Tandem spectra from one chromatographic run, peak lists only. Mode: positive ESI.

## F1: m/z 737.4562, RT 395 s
<mz_array>89.0594 95.0816 133.0837 169.0752 177.1114 307.2632 308.2626 690.4340 734.1028 734.4412 734.7656 734.9426 735.4381 737.4490</mz_array>
<intensity_array>0.05 0.03 0.09 0.03 0.04 0.31 0.03 0.03 0.04 0.09 0.06 0.03 0.06 1.00</intensity_array>

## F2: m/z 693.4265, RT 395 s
<mz_array>133.0845 177.1133 307.2599 308.2659 690.0762 690.4073 690.7545 690.9025 691.0748 691.4040 693.4193</mz_array>
<intensity_array>0.14 0.05 0.19 0.09 0.08 0.24 0.12 0.08 0.09 0.05 1.00</intensity_array>

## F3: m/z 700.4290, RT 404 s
<mz_array>133.0837 307.2599 585.0669 644.0102 700.4318</mz_array>
<intensity_array>0.07 0.12 0.04 0.12 1.00</intensity_array>

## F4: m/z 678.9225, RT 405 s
<mz_array>263.2371 307.2636 675.9238 676.3934 678.9163</mz_array>
<intensity_array>0.05 0.12 0.05 0.05 1.00</intensity_array>

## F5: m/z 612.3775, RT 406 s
<mz_array>89.0601 121.1023 133.0852 307.2614 308.2649 392.1898 524.3214 546.3375 555.8221 609.3757 612.3773</mz_array>
<intensity_array>0.02 0.02 0.02 0.10 0.03 0.02 0.02 0.02 0.02 0.03 1.00</intensity_array>

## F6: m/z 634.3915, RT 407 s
<mz_array>307.2617 308.2625 436.2110 568.3441 569.3629 631.3775 634.3888</mz_array>
<intensity_array>0.15 0.09 0.04 0.08 0.04 0.04 1.00</intensity_array>

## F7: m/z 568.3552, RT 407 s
<mz_array>133.0852 144.0734 307.2626 565.3416 565.8513 568.3502</mz_array>
<intensity_array>0.03 0.02 0.12 0.04 0.02 1.00</intensity_array>

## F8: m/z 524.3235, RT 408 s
<mz_array>81.0678 93.0662 95.0857 107.0828 123.1175 133.0822 246.2277 307.2621 308.2650 449.1510 524.3219</mz_array>
<intensity_array>0.05 0.03 0.09 0.04 0.03 0.06 0.03 0.24 0.05 0.03 1.00</intensity_array>

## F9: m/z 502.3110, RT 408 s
<mz_array>109.0998 133.0833 281.0466 299.0526 307.2642 308.2660 499.8085 502.3115</mz_array>
<intensity_array>0.05 0.08 0.06 0.05 0.22 0.05 0.09 1.00</intensity_array>

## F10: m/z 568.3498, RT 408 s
<mz_array>95.0824 151.0936 307.2650 371.1570 565.3410 568.3505</mz_array>
<intensity_array>0.06 0.04 0.09 0.04 0.06 1.00</intensity_array>

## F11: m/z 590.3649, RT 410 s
<mz_array>307.2647 421.2281 569.3335 587.3519 587.8603 590.3638</mz_array>
<intensity_array>0.08 0.02 0.03 0.03 0.04 1.00</intensity_array>

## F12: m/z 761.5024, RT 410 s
<mz_array>421.2343 761.5024</mz_array>
<intensity_array>0.02 1.00</intensity_array>

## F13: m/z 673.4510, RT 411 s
<mz_array>673.4501 673.5462</mz_array>
<intensity_array>1.00 0.01</intensity_array>

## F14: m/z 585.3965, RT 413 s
<mz_array>80.9459 227.1956 228.2022 558.0148 559.0237 585.3964</mz_array>
<intensity_array>0.04 0.11 0.05 0.10 0.04 1.00</intensity_array>

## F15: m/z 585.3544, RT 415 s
<mz_array>227.1979 228.2012 519.3027 527.1119 527.2857 558.0172 585.3516</mz_array>
<intensity_array>0.21 0.05 0.04 0.03 0.03 0.10 1.00</intensity_array>

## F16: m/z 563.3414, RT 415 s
<mz_array>227.1986 228.2029 497.3006 497.8032 563.3406</mz_array>
<intensity_array>0.18 0.09 0.05 0.04 1.00</intensity_array>

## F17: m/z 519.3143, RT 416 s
<mz_array>89.0590 133.0847 152.0560 174.0688 218.0950 227.1999 228.2002 233.0679 333.1870 419.2306 461.2544 461.7697 516.3040 516.8098 519.3129</mz_array>
<intensity_array>0.01 0.01 0.01 0.01 0.01 0.25 0.04 0.01 0.01 0.01 0.01 0.01 0.02 0.02 1.00</intensity_array>

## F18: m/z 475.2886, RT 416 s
<mz_array>89.0604 95.0840 133.0845 174.0718 227.1995 228.2031 472.2780 472.7783 475.2865</mz_array>
<intensity_array>0.01 0.01 0.02 0.02 0.45 0.07 0.04 0.02 1.00</intensity_array>

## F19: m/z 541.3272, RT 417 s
<mz_array>227.1995 277.0922 441.2437 453.2762 453.7866 475.2887 475.7845 476.2860 483.2673 484.2751 538.3170 541.3255</mz_array>
<intensity_array>0.22 0.06 0.05 0.09 0.05 0.25 0.12 0.07 0.05 0.04 0.07 1.00</intensity_array>

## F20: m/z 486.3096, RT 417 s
<mz_array>85.1000 89.0597 133.0866 177.1103 189.0410 227.1993 228.2025 229.2063 233.0704 251.0790 265.0810 277.0923 289.1600 333.1901 370.6676 377.2113 421.2455 439.2419 453.2726 453.7762 454.2715 461.2551 469.2390 482.2686</mz_array>
<intensity_array>0.02 0.06 0.03 0.02 0.04 1.00 0.17 0.04 0.06 0.03 0.08 0.06 0.03 0.04 0.02 0.04 0.03 0.03 0.12 0.05 0.04 0.06 0.05 0.02</intensity_array>

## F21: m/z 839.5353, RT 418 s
<mz_array>227.1996 228.2025 839.5350</mz_array>
<intensity_array>0.01 0.01 1.00</intensity_array>

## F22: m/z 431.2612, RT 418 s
<mz_array>89.0590 95.0833 109.1021 133.0821 139.0493 145.0181 148.0581 152.0596 161.0628 174.0711 183.0779 189.0413 196.0860 197.0902 218.0992 227.1992 228.2018 229.2081 233.0698 234.0771 240.1094 251.0790 277.0923 296.1765 303.1077 321.1237 340.6979 365.1468 406.2402 409.1672 428.2528 428.7566 429.2590 429.3224 431.2596</mz_array>
<intensity_array>0.10 0.04 0.02 0.03 0.04 0.03 0.03 0.10 0.09 0.16 0.04 0.05 0.11 0.02 0.13 1.00 0.18 0.02 0.10 0.03 0.02 0.05 0.10 0.02 0.03 0.04 0.02 0.05 0.02 0.05 0.22 0.15 0.05 0.02 0.83</intensity_array>

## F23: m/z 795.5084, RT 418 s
<mz_array>227.1996 228.2028 795.5088</mz_array>
<intensity_array>0.01 0.01 1.00</intensity_array>

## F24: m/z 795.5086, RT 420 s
<mz_array>227.1992 228.2030 453.2010 497.2262 619.4037 620.4014 663.4271 664.4322 679.3837 707.4622 708.4620 795.5089</mz_array>
<intensity_array>0.01 0.01 0.01 0.02 0.04 0.01 0.08 0.03 0.01 0.01 0.01 1.00</intensity_array>

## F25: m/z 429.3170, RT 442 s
<mz_array>311.2924 312.3004 429.3175</mz_array>
<intensity_array>0.16 0.03 1.00</intensity_array>

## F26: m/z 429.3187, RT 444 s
<mz_array>89.0575 311.2943 312.2967 429.3184</mz_array>
<intensity_array>0.04 0.44 0.09 1.00</intensity_array>

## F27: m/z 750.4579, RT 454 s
<mz_array>307.2598 308.2660 633.4371 750.4568</mz_array>
<intensity_array>0.07 0.04 0.10 1.00</intensity_array>

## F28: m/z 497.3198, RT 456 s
<mz_array>494.3119 497.3176</mz_array>
<intensity_array>0.05 1.00</intensity_array>

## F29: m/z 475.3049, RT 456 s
<mz_array>80.9472 472.3004 475.3055</mz_array>
<intensity_array>0.06 0.05 1.00</intensity_array>

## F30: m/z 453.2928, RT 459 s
<mz_array>450.2830 453.2908</mz_array>
<intensity_array>0.08 1.00</intensity_array>

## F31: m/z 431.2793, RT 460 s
<mz_array>103.0727 431.2788</mz_array>
<intensity_array>0.07 1.00</intensity_array>

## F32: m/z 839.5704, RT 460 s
<mz_array>147.0995 836.6157 839.5715</mz_array>
<intensity_array>0.01 0.01 1.00</intensity_array>

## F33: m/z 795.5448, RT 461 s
<mz_array>795.4257 795.5448</mz_array>
<intensity_array>0.01 1.00</intensity_array>

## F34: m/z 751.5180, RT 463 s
<mz_array>751.3768 751.5199</mz_array>
<intensity_array>0.01 1.00</intensity_array>

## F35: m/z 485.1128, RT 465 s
<mz_array>265.0802 485.1115</mz_array>
<intensity_array>0.09 1.00</intensity_array>

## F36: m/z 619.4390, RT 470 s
<mz_array>245.9381 248.9783 269.9341 274.9322 287.9466 289.9428 290.9221 291.9377 309.9524 311.9454 329.9591 331.9533 333.9486 349.9596 351.9582 352.9446 353.9549 354.9362 371.9737 373.9628 391.9732 393.9705 395.9655 411.9792 413.9758 415.9714 455.9874 457.9841 475.9946 477.9886 478.9868 540.0059 541.0106 558.0154 559.0190 619.4395</mz_array>
<intensity_array>0.01 0.01 0.02 0.01 0.01 0.02 0.02 0.02 0.01 0.01 0.02 0.05 0.02 0.01 0.03 0.01 0.02 0.01 0.01 0.01 0.01 0.08 0.02 0.01 0.05 0.05 0.07 0.02 0.09 0.12 0.01 0.38 0.02 0.12 0.01 1.00</intensity_array>

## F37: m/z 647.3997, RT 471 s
<mz_array>80.9472 281.2426 354.0776 519.2526 647.3948</mz_array>
<intensity_array>0.05 0.07 0.05 0.09 1.00</intensity_array>

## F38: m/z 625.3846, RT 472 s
<mz_array>331.9527 393.9682 455.9858 475.9942 477.9893 540.0057 541.0095 558.0170 622.0289 623.0316</mz_array>
<intensity_array>0.02 0.03 0.03 0.03 0.05 0.13 0.02 0.04 1.00 0.26</intensity_array>

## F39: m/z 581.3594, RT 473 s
<mz_array>558.0116 581.3577</mz_array>
<intensity_array>0.04 1.00</intensity_array>

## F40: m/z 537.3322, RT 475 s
<mz_array>81.0668 89.0591 109.1017 123.1148 144.0753 307.2603 497.2725 534.3885 537.3306</mz_array>
<intensity_array>0.01 0.02 0.01 0.01 0.01 0.06 0.02 0.02 1.00</intensity_array>

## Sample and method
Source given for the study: Marine Sediment
Mass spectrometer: impact
Material: marine reef sediment
Extract: 50% methanol
Method: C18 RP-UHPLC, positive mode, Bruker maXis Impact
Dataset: SEED Sediment Samples Dec 2018
Tags: Marine Sediment, Reef, Soil
